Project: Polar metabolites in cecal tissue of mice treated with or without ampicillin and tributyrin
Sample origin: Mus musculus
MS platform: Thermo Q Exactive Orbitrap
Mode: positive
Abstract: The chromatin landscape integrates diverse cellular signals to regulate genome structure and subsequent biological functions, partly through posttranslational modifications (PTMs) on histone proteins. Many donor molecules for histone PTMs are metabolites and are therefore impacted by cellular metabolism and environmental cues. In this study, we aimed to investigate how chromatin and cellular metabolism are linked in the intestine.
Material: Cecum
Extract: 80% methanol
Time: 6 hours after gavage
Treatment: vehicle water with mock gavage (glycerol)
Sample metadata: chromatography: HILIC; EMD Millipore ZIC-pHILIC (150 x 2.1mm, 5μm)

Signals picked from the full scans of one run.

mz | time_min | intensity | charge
126.055 | 10.24 | 2.1e5 | -
338.341 | 10.24 | 1.4e5 | -
265.129 | 10.24 | 9.0e4 | -
140.082 | 10.24 | 7.4e4 | -
512.175 | 10.25 | 6.5e4 | 1
104.107 | 10.27 | 4.4e5 | -
245.161 | 10.27 | 2.3e5 | -
146.980 | 10.27 | 1.9e5 | -
205.101 | 10.27 | 1.7e5 | -
272.125 | 10.27 | 8.3e4 | -
185.128 | 10.27 | 7.7e4 | -
342.202 | 10.27 | 6.8e4 | -
148.043 | 10.27 | 6.4e4 | -
152.038 | 10.30 | 2.9e5 | 1
134.027 | 10.30 | 1.8e5 | -
285.083 | 10.30 | 1.0e5 | -
246.144 | 10.30 | 8.2e4 | -
76.039 | 10.30 | 6.3e4 | -
455.181 | 10.31 | 3.6e5 | 1
509.161 | 10.31 | 6.9e4 | 1
266.075 | 10.34 | 4.5e5 | 1
129.102 | 10.34 | 4.3e5 | -
282.049 | 10.34 | 3.2e5 | 1
73.002 | 10.34 | 2.6e5 | -
234.097 | 10.34 | 9.2e4 | -
201.160 | 10.37 | 1.0e5 | -
125.107 | 10.37 | 8.2e4 | -
133.061 | 10.37 | 7.8e4 | -
223.107 | 10.37 | 6.7e4 | -
477.163 | 10.37 | 7.9e4 | 1
154.097 | 10.40 | 2.0e5 | -
238.107 | 10.40 | 1.4e5 | -
260.092 | 10.40 | 1.3e5 | -
122.081 | 10.40 | 1.2e5 | -
296.134 | 10.40 | 1.2e5 | -
179.131 | 10.40 | 1.1e5 | -
215.139 | 10.40 | 1.0e5 | -
158.165 | 10.40 | 9.3e4 | -
231.134 | 10.40 | 8.4e4 | -
257.113 | 10.40 | 7.3e4 | -
